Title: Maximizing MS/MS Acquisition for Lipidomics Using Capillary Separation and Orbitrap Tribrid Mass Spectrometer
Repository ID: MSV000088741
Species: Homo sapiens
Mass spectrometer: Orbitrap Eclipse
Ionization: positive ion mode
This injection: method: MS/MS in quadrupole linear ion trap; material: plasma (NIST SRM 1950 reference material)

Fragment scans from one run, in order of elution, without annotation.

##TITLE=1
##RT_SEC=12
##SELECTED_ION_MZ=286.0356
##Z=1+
(56.9141,100)
(71.0180,49)
(124.9730,65)
(145.0120,95)
(160.9761,60)
(162.9320,69)
(218.7531,50)
(219.1250,48)
(251.1801,60)
(263.0821,47)

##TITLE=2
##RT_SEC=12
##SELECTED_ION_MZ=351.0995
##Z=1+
(56.9890,13)
(59.0521,13)
(80.8820,13)
(101.0461,100)
(149.1121,22)
(164.1331,12)
(210.1350,18)
(227.9771,64)
(249.1470,16)
(333.0260,30)

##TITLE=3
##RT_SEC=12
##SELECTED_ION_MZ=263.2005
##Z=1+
(56.9860,92)
(68.9930,77)
(81.0420,86)
(109.0700,58)
(119.0731,61)
(144.9721,90)
(151.0620,60)
(160.8571,87)
(163.0031,100)
(244.9700,90)

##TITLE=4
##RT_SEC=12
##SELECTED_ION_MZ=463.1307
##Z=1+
(73.0370,7)
(91.0010,12)
(148.9891,9)
(166.9270,10)
(340.8160,6)
(342.0120,14)
(359.0530,30)
(359.9871,100)
(430.2070,44)
(446.0261,5)

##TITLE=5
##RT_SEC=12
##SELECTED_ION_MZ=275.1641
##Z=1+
(95.0890,76)
(96.9870,63)
(109.0120,95)
(135.1640,89)
(145.0250,73)
(163.0170,85)
(173.1080,63)
(197.0140,72)
(205.1750,89)
(257.0361,100)

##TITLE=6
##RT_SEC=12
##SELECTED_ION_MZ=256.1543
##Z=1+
(44.9591,50)
(56.9870,100)
(69.9780,33)
(83.0410,36)
(84.9771,36)
(88.0120,41)
(89.0861,100)
(133.0301,34)
(175.0181,38)
(179.0841,35)

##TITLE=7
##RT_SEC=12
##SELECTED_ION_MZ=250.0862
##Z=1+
(58.9230,36)
(79.0931,32)
(80.9740,47)
(101.0280,100)
(109.0550,39)
(119.0291,34)
(161.0121,47)
(162.1010,46)
(204.0410,52)
(231.9080,43)

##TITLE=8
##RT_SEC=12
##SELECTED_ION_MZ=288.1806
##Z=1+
(68.9830,30)
(71.0381,33)
(84.9630,45)
(99.0360,64)
(100.0710,100)
(123.1270,58)
(152.9460,42)
(164.9990,36)
(201.1600,32)
(226.0871,44)

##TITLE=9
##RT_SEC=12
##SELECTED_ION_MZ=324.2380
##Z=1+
(58.9560,100)
(100.9480,50)
(115.0800,65)
(177.0581,26)
(214.0990,19)
(239.2120,19)
(242.2601,30)
(247.1060,18)
(271.3060,19)
(305.9850,21)

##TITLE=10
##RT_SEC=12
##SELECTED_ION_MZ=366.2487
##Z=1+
(56.9730,100)
(58.9230,57)
(100.9721,95)
(115.0010,19)
(149.0690,23)
(170.9681,20)
(193.1230,20)
(284.2950,29)
(323.1490,38)
(345.9470,19)

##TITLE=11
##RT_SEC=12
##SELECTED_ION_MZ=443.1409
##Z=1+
(72.9881,19)
(90.9670,16)
(99.1190,100)
(149.0290,15)
(166.9710,10)
(203.0650,9)
(204.0020,9)
(341.9521,12)
(358.9800,33)
(359.9290,72)

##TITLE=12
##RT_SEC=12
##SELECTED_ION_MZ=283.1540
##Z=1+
(55.0040,11)
(88.0891,39)
(142.0531,100)

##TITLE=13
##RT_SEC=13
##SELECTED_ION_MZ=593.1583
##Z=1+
(72.9360,57)
(91.0330,50)
(169.1871,50)
(354.9420,100)
(355.2780,50)
(419.2680,50)
(432.9951,50)
(478.7971,52)
(514.8521,49)
(525.0031,58)

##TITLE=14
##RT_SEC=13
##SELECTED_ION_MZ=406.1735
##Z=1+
(184.8540,56)
(212.1551,47)
(223.0800,66)
(227.0030,100)
(230.9881,50)
(242.8621,73)
(298.0661,56)
(298.8720,98)
(299.2140,43)
(300.9690,50)

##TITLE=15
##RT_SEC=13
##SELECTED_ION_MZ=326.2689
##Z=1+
(56.9450,5)
(85.0870,4)
(94.9840,6)
(99.0240,100)
(153.0030,13)
(174.9950,14)
(228.9961,9)
(232.9711,28)
(251.0340,17)
(309.1060,5)

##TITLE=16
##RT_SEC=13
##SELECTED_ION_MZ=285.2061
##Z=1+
(57.0110,39)
(88.1250,71)
(89.0510,27)
(98.9960,100)
(142.0531,92)
(142.9980,63)
(144.0150,94)
(160.0970,25)
(243.9910,29)
(268.8820,28)

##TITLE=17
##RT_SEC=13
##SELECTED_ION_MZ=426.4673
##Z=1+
(56.9320,35)
(59.0910,21)
(71.0570,27)
(87.0381,22)
(98.9500,21)
(101.0721,66)
(229.0450,100)
(271.0050,35)
(297.0641,23)
(398.4150,20)

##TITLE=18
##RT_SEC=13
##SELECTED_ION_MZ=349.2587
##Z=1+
(56.9720,30)
(58.9301,17)
(99.0540,14)
(119.0630,10)
(146.9651,100)
(149.0590,26)
(157.0140,9)
(204.7991,7)
(228.9500,30)
(295.1451,7)

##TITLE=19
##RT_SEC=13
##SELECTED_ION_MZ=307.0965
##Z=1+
(56.9020,46)
(58.9120,63)
(90.9430,19)
(101.0810,100)
(121.0441,35)
(128.9081,19)
(156.9690,19)
(204.2001,13)
(214.2270,20)
(249.1770,32)

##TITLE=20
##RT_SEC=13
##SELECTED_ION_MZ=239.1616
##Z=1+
(44.9320,24)
(56.9390,20)
(72.9680,30)
(88.9721,29)
(91.0580,65)
(95.0190,14)
(105.0521,29)
(123.0660,21)
(133.0570,16)
(221.0970,100)

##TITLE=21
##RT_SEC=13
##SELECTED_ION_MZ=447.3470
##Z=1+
(56.9801,35)
(74.0811,22)
(91.0731,20)
(99.0641,23)
(148.9370,92)
(149.9281,73)
(167.0430,24)
(360.8331,20)
(362.0050,100)
(430.3771,22)

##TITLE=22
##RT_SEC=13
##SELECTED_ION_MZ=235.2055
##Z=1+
(56.9990,72)
(58.0261,16)
(76.9550,12)
(94.9921,83)
(104.9021,16)
(141.0170,93)
(179.1110,21)
(180.0330,57)
(218.8760,100)
(219.1770,90)

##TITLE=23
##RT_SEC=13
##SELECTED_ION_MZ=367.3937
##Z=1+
(57.0240,33)
(58.9770,100)
(68.9830,40)
(71.0320,28)
(84.9850,69)
(96.9991,28)
(111.0230,30)
(226.1340,49)
(243.8810,98)
(244.2360,48)

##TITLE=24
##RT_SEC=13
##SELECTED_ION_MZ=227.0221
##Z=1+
(54.9370,14)
(69.0390,25)
(73.0130,5)
(88.0800,9)
(100.0630,100)
(108.0680,25)
(109.0320,5)
(114.0691,15)
(115.0591,10)
(150.9731,7)

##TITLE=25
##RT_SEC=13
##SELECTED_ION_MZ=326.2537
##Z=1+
(56.9180,7)
(95.1151,7)
(98.9061,100)
(152.9710,21)
(174.9460,15)
(214.9850,6)
(227.9910,6)
(229.1710,9)
(232.9790,33)
(251.0540,16)

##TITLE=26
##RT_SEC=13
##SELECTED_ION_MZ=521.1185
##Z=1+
(108.0170,100)
(224.1790,28)
(268.8271,28)
(271.1400,37)
(300.8381,69)
(418.9741,39)
(443.0410,37)
(454.8670,31)
(460.7760,28)
(477.3160,39)

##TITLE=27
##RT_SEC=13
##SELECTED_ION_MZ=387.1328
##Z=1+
(73.0340,23)
(91.0570,29)
(148.9790,32)
(167.0361,32)
(223.2480,27)
(225.0390,66)
(225.9970,27)
(227.0380,100)
(241.0560,61)
(301.0870,45)

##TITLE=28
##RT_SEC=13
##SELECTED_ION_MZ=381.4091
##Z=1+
(56.9370,100)
(71.0890,46)
(85.0050,38)
(97.1260,51)
(107.0120,45)
(172.8610,32)
(189.2301,30)
(229.0291,32)
(233.9281,37)
(362.9140,39)

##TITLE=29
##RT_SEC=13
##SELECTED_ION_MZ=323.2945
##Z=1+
(58.9850,60)
(81.0680,41)
(98.9561,50)
(123.1560,65)
(137.0401,38)
(149.0550,60)
(212.9840,40)
(287.3411,39)
(304.8860,33)
(305.2320,100)

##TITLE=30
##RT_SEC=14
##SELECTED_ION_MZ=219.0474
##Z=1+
(73.0900,95)
(75.0940,4)
(91.0940,100)
(95.0611,8)
(137.0920,5)
(161.0560,5)

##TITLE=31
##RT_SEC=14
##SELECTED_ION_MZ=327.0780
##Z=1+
(99.0041,100)
(174.8381,12)
(177.0190,4)
(222.0591,9)
(238.9360,4)
(240.1200,11)
(269.0200,5)

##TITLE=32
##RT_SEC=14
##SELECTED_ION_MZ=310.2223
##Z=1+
(72.9950,16)
(91.0000,25)
(92.0650,8)
(221.1010,30)
(222.0480,78)
(224.8090,9)
(225.1340,21)
(225.9450,28)
(239.1020,38)
(240.0360,100)

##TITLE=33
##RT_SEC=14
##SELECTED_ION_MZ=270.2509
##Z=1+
(56.9510,29)
(71.0100,10)
(82.9651,13)
(97.0170,12)
(99.0920,100)
(100.0490,39)
(102.9280,7)
(109.1070,11)
(158.1510,22)
(196.2010,7)

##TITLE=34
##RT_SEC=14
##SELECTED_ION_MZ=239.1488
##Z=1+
(54.9380,71)
(56.9870,100)
(68.9380,90)
(83.1200,69)
(94.9800,51)
(97.0051,58)
(105.0750,66)
(114.0570,46)
(152.9710,46)
(223.0840,59)

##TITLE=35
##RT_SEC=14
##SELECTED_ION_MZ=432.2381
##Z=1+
(72.9671,22)
(98.8931,38)
(119.0430,100)
(135.0521,40)
(326.2111,18)
(345.9921,23)
(359.9531,20)
(361.9111,54)
(414.0010,63)
(415.9271,25)

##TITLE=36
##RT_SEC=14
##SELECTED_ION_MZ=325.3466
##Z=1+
(57.0260,40)
(59.0010,100)
(71.0220,18)
(85.0331,27)
(88.0981,9)
(96.8891,10)
(117.0990,11)
(121.0490,19)
(182.9511,19)
(255.2171,13)

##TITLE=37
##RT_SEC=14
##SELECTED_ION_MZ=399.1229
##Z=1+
(57.0040,62)
(70.9600,100)
(72.0590,37)
(85.0430,62)
(88.0731,64)
(101.0380,55)
(102.0620,37)
(199.0830,70)
(214.1010,42)
(259.0011,41)

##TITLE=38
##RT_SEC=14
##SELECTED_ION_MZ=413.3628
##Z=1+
(94.9730,89)
(102.1060,65)
(133.0511,100)
(141.8960,47)
(200.2490,45)
(209.2340,59)
(284.3000,50)
(360.9370,88)
(379.0310,50)
(386.2831,90)

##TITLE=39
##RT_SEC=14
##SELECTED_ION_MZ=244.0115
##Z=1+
(54.9460,82)
(72.8901,28)
(83.0210,100)
(84.9160,7)
(111.9700,6)
(157.9361,5)
(159.9120,28)
(187.9501,6)
(216.0031,9)
(226.0660,10)

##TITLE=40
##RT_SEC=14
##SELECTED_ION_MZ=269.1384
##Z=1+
(45.9360,10)
(54.8990,42)
(56.9750,28)
(68.8920,7)
(69.9461,8)
(80.9240,11)
(99.0320,100)
(100.0770,61)
(109.0290,8)
(158.1150,42)

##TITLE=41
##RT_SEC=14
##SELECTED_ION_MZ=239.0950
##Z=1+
(54.9311,25)
(73.0490,51)
(73.9040,20)
(90.9930,33)
(92.0660,31)
(95.0650,29)
(106.0270,22)
(155.8750,20)
(158.1401,32)
(222.0830,100)

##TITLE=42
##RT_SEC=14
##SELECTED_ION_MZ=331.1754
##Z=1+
(91.0130,12)
(99.0070,100)
(108.0250,17)
(117.0490,10)
(160.9641,5)
(174.8441,6)
(177.1391,8)
(228.9530,31)
(238.0611,5)
(271.0650,35)

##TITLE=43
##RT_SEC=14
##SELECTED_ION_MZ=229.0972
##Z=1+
(54.9290,11)
(69.0250,18)
(83.0180,10)
(88.0321,6)
(95.0610,5)
(100.0971,100)
(108.0940,23)
(114.0390,16)
(114.9461,7)
(151.0740,5)

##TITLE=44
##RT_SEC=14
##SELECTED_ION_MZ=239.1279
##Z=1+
(44.9250,46)
(56.9321,31)
(72.9940,46)
(89.0150,35)
(91.0560,70)
(95.0841,17)
(105.1291,38)
(109.0640,22)
(122.9260,24)
(221.0361,100)

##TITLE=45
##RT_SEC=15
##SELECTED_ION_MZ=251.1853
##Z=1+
(56.9470,51)
(58.9241,87)
(60.0470,34)
(101.0251,22)
(149.0560,16)
(149.8981,20)
(196.1350,31)
(224.1861,17)
(229.0020,18)
(235.0380,100)

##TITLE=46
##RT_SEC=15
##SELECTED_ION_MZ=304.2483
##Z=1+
(68.9591,46)
(70.9630,7)
(72.9801,7)
(83.0871,7)
(99.0690,27)
(111.0900,100)
(116.8770,8)
(143.0240,10)
(199.1690,6)
(215.0850,16)

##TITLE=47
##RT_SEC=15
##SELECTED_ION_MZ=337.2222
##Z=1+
(57.0581,20)
(87.0730,100)
(95.0281,15)
(97.0521,16)
(105.0331,13)
(109.0990,18)
(138.9370,14)
(222.0970,16)
(308.9980,14)
(319.0001,24)

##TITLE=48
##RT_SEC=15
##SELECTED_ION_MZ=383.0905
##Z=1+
(100.9201,8)
(125.9130,10)
(141.1511,8)
(215.9021,27)
(234.1410,7)
(241.9471,100)
(247.2271,15)
(260.1350,18)
(268.9980,11)
(299.1081,8)

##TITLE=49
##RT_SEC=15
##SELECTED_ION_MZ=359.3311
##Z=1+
(90.9690,4)
(99.0250,100)
(99.9911,46)
(269.1230,4)
(270.1381,17)

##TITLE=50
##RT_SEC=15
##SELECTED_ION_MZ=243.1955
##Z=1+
(69.0270,49)
(71.0901,34)
(81.0371,52)
(113.0510,100)
(119.1041,23)
(141.0340,24)
(159.0220,28)
(183.0250,30)
(197.1081,24)
(201.0210,25)

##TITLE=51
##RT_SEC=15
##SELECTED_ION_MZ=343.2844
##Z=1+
(54.8990,17)
(73.0200,50)
(73.9820,16)
(91.0871,39)
(99.0080,22)
(105.0050,52)
(162.9770,100)
(201.8340,18)
(220.0760,84)
(326.9680,35)

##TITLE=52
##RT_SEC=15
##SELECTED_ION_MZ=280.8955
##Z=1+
(56.9221,14)
(64.9001,13)
(69.0450,11)
(72.9930,59)
(83.0391,13)
(91.0181,48)
(150.1090,21)
(265.0460,46)
(267.0300,100)
(268.9961,13)

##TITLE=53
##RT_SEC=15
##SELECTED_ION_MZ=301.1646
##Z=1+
(68.9160,27)
(113.0150,36)
(125.9190,27)
(159.0491,28)
(173.0450,31)
(214.8041,39)
(227.0401,29)
(242.0260,62)
(255.0650,100)
(283.0350,50)

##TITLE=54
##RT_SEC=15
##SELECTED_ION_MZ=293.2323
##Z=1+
(57.0210,14)
(58.9150,17)
(71.0191,8)
(80.9581,9)
(97.0510,6)
(101.0900,100)
(111.0820,9)
(123.0061,10)
(149.0890,10)
(275.1800,9)

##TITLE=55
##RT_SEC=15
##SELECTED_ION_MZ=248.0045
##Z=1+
(56.9370,42)
(85.9751,44)
(99.0951,68)
(99.9431,41)
(111.0440,54)
(164.0151,85)
(219.8230,57)
(220.1780,45)
(225.1230,100)
(230.1480,77)

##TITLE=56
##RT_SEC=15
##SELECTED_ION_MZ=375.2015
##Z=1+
(56.9450,40)
(73.0070,44)
(91.0381,100)
(123.0340,67)
(161.1020,42)
(260.9051,44)
(289.0370,86)
(306.8470,52)
(357.4081,47)
(359.1330,63)

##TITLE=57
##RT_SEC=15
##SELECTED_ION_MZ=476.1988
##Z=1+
(148.9950,56)
(224.9601,47)
(226.0750,49)
(227.0650,54)
(240.1000,78)
(240.9760,71)
(298.1290,80)
(300.0721,70)
(300.9691,50)
(372.1140,100)

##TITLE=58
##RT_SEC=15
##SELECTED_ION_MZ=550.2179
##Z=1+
(221.0880,42)
(221.9500,35)
(223.0590,48)
(227.0160,44)
(239.9530,100)
(241.0580,72)
(241.9821,47)
(296.0880,31)
(301.0370,34)
(372.1490,41)

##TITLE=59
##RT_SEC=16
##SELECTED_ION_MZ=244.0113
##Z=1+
(54.9030,12)
(69.0721,45)
(73.0161,11)
(83.0680,12)
(97.0550,11)
(100.9971,8)
(111.0961,11)
(115.0270,100)
(161.8420,31)
(218.0291,11)

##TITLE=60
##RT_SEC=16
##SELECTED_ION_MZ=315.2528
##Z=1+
(54.9000,46)
(56.9851,100)
(70.9390,47)
(140.0450,55)
(158.9500,44)
(185.9391,31)
(203.1701,39)
(204.0550,36)
(226.8900,40)
(260.1011,43)
